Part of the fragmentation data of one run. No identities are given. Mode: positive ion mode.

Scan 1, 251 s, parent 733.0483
115.0384: 9; 130.9998: 31; 149.0111: 15; 377.0187: 47; 602.0262: 14; 622.0308: 100; 623.0358: 18; 641.0059: 7;
644.0125: 59

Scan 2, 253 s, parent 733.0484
131.0006: 37; 149.0120: 22; 377.0166: 34; 602.0283: 12; 622.0290: 100; 623.0303: 13; 624.0222: 6; 644.0138: 37;
645.0242: 7

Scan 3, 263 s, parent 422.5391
98.9756: 13; 112.9908: 14; 131.0029: 100; 149.0109: 50

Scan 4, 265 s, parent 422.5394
98.9757: 16; 112.9899: 13; 131.0023: 100; 149.0107: 64; 167.0200: 22; 393.9671: 18

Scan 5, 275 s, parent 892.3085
121.0652: 22; 455.0784: 12; 576.1290: 96; 577.1312: 33; 590.1434: 22; 618.1378: 68; 619.1431: 26; 753.2065: 16;
755.2253: 100; 756.2257: 53

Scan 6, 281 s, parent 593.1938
121.0639: 87; 122.0689: 7; 293.0435: 14; 336.0502: 21; 362.0569: 4; 444.1265: 5; 456.1075: 100; 457.1142: 23;
458.1132: 13

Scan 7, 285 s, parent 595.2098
121.0645: 45; 187.0378: 11; 251.0700: 9; 279.0637: 21; 295.0634: 10; 297.0760: 100; 298.0777: 16; 323.0544: 73;
324.0565: 10; 434.1595: 26

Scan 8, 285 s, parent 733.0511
131.0008: 79; 149.0119: 23; 377.0196: 69; 602.0178: 16; 622.0283: 100; 623.0381: 29; 644.0135: 56; 649.1803: 16

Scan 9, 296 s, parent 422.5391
58.9638: 12; 100.9917: 12; 112.9893: 14; 131.0004: 100; 149.0109: 48; 269.9382: 11; 274.0591: 11; 331.9472: 10;
413.9756: 12

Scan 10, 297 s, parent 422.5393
98.9744: 27; 112.9910: 36; 131.0015: 100; 149.0120: 59; 300.0040: 12; 393.9684: 12; 413.9687: 13

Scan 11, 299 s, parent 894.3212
121.0649: 21; 484.1391: 17; 592.1590: 18; 647.2025: 13; 729.2436: 55; 730.2519: 28; 755.2230: 100; 756.2250: 53;
757.2393: 92; 758.2393: 32

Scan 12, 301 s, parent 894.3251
121.0651: 19; 300.1227: 40; 566.1848: 17; 592.1629: 16; 594.1765: 15; 729.2426: 35; 755.2233: 83; 756.2289: 46;
757.2375: 100; 758.2404: 44

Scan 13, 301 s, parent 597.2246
121.0647: 41; 135.0429: 12; 163.0384: 40; 187.0381: 12; 297.0756: 100; 298.0811: 20; 300.1228: 35; 434.1602: 88;
435.1636: 24; 597.2238: 27

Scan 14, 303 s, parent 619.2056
331.9543: 10; 393.9709: 19; 413.9753: 11; 415.9725: 15; 455.9879: 16; 475.9942: 21; 477.9887: 47; 540.0060: 100;
541.0092: 9; 558.0164: 37

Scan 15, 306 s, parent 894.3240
121.0646: 19; 484.1404: 22; 592.1630: 13; 647.2031: 10; 729.2476: 61; 730.2499: 31; 757.2395: 100; 758.2427: 54;
759.2469: 11; 894.3266: 11

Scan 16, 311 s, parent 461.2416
211.0645: 8; 229.0750: 14; 251.0939: 12; 269.1053: 23; 333.1722: 25; 351.1855: 32; 369.1960: 100; 370.1984: 18;
387.2047: 81; 388.2082: 29

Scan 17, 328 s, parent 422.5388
112.9894: 12; 131.0014: 100; 149.0115: 56; 393.9760: 11; 395.9709: 17; 413.9722: 24

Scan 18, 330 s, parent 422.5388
98.9761: 12; 112.9889: 16; 131.0019: 100; 149.0111: 34; 318.9983: 13

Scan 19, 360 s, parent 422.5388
131.0012: 100; 149.0132: 31; 276.4808: 13; 288.4849: 12; 290.9285: 12; 307.4920: 14; 328.4995: 12; 376.5168: 12

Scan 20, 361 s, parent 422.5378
131.0021: 100; 132.0046: 11; 149.0121: 46; 167.0246: 18; 393.9718: 12

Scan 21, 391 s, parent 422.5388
131.0011: 100; 149.0123: 37; 167.0226: 18; 297.4885: 18; 318.5004: 14; 328.4959: 22

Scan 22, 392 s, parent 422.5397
112.9922: 16; 131.0016: 100; 149.0119: 50; 413.9767: 16

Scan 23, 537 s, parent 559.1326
224.0656: 3; 266.9937: 3; 283.0565: 3; 356.0738: 4; 357.0679: 3; 559.1315: 100

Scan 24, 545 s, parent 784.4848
184.0734: 100; 185.0780: 8; 461.2047: 43; 462.2060: 9; 479.2180: 7; 781.5601: 5; 784.4890: 95

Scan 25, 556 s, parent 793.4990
176.9913: 5; 184.0730: 100; 337.2749: 13; 439.2217: 8; 440.2277: 5; 457.2344: 50; 458.2363: 13; 473.1691: 5;
780.5505: 14; 793.5003: 48

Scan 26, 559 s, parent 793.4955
184.0730: 100; 337.2755: 17; 439.2193: 20; 457.2319: 55; 458.2370: 19; 473.1614: 8; 780.5563: 9; 793.4974: 56

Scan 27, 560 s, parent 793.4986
184.0738: 100; 185.0794: 5; 337.2733: 16; 338.2686: 5; 439.2249: 13; 457.2351: 74; 458.2325: 16; 473.1618: 9;
780.5446: 8; 793.5023: 62

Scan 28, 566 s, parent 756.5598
184.0728: 100; 185.0780: 6; 337.2755: 16; 457.2358: 10; 756.5560: 10

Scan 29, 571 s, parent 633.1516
225.0438: 3; 268.9974: 3; 301.0542: 3; 355.0694: 5; 357.0676: 8; 633.1517: 100

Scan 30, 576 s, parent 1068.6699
152.0710: 4; 220.0367: 18; 448.1247: 6; 466.1366: 8; 603.5351: 100; 604.5381: 44; 605.5412: 9; 822.5661: 16;
823.5685: 10; 1068.6637: 9

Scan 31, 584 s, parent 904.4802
303.9870: 5; 305.9791: 100; 306.9797: 18; 307.9829: 4; 599.5040: 5; 603.5353: 25; 604.5424: 7; 902.4830: 6;
904.4779: 50

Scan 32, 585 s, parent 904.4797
305.9810: 100; 306.9802: 14; 307.9814: 6; 603.5355: 24; 604.5410: 13; 904.4781: 39

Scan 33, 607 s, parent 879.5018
267.9980: 5; 283.0171: 13; 283.9940: 10; 286.9905: 82; 287.9928: 8; 305.0018: 8; 305.9793: 6; 573.4946: 6;
577.5228: 6; 879.4974: 100

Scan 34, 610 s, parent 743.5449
184.0733: 31; 306.2794: 52; 307.2801: 13; 337.2748: 6; 598.4927: 10; 599.4944: 26; 600.4996: 7; 601.5193: 100;
602.5228: 39; 603.5242: 10

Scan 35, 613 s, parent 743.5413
184.0726: 49; 265.2538: 7; 306.2792: 60; 307.2831: 17; 337.2720: 6; 598.4899: 8; 599.4927: 22; 601.5201: 100;
602.5228: 37; 603.5236: 12

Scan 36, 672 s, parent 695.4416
80.9493: 20; 82.9458: 5; 190.9005: 4; 306.2763: 5; 363.1357: 4; 637.4819: 100; 638.4865: 35

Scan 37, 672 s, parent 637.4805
637.4819: 100

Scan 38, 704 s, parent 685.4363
685.4366: 100

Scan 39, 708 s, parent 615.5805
615.5798: 100

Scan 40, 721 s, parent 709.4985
90.9767: 7; 641.5119: 100; 642.5148: 39; 643.5194: 8; 705.4591: 4; 705.7961: 11; 706.1353: 17; 706.4669: 21;
706.8151: 6

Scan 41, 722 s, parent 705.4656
107.9668: 10; 158.9639: 12; 226.9525: 17; 641.5058: 17; 690.4658: 14; 705.4644: 100

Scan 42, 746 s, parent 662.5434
355.2852: 12; 383.3143: 42; 405.2869: 17; 551.5018: 42; 552.5148: 18; 573.4805: 23; 662.5417: 100

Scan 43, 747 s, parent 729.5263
383.3159: 13; 405.3056: 8; 551.5043: 9; 661.5369: 100; 662.5400: 46; 663.5487: 12; 685.4111: 5; 725.4620: 5

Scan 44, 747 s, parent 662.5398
239.2381: 11; 355.2896: 10; 383.3177: 29; 405.2962: 12; 551.5018: 24; 552.5092: 11; 573.4802: 10; 662.5396: 100

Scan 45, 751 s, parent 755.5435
409.3288: 5; 437.2044: 5; 577.5106: 4; 599.5017: 6; 687.5544: 100; 688.5581: 41; 689.5580: 8

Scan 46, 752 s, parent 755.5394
383.3124: 5; 437.2022: 9; 577.5157: 5; 687.5538: 100; 688.5612: 37; 689.5632: 6

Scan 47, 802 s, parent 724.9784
582.0172: 6; 637.9474: 6; 681.9545: 13; 683.9502: 5; 701.9620: 100; 702.9653: 15; 703.9638: 37; 711.9570: 36;
713.9552: 15; 724.9762: 9

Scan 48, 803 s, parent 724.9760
582.0155: 9; 681.9572: 8; 683.9541: 7; 701.9609: 100; 702.9659: 17; 703.9601: 39; 711.9558: 28; 712.9612: 5;
713.9597: 14; 724.9777: 8

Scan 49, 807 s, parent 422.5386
116.9856: 12; 131.0006: 100; 149.0128: 35; 274.9217: 11; 393.9672: 11; 413.9768: 12

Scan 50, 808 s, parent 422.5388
131.0007: 100; 149.0101: 65; 351.9572: 18; 413.9669: 19

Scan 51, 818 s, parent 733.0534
115.0361: 8; 131.0023: 54; 149.0112: 29; 377.0180: 31; 386.0169: 7; 602.0251: 16; 622.0307: 100; 623.0333: 21;
644.0100: 52; 645.0150: 10

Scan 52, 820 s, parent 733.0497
130.9999: 46; 149.0096: 23; 377.0173: 38; 397.0240: 9; 602.0262: 14; 622.0237: 100; 623.0287: 21; 644.0108: 94;
645.0151: 13

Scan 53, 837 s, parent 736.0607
115.0345: 9; 131.0019: 39; 149.0108: 21; 377.0184: 31; 397.0261: 7; 602.0254: 11; 622.0280: 96; 623.0334: 19;
644.0109: 100; 645.0149: 16

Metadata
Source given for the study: food metagenome
Acquired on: maXis
Study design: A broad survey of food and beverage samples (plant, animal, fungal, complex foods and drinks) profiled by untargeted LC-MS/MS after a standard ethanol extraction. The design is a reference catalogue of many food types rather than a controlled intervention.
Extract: ethanol-water (19:1)
Food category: food_source_plant
Setting: solid material, frozen
Method: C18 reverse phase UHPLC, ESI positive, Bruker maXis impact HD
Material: Nutritional_drink_mix_or_meal_replacement_powder_NFS
Title: GFOP - Food - Beverage - Data set 1
Tags: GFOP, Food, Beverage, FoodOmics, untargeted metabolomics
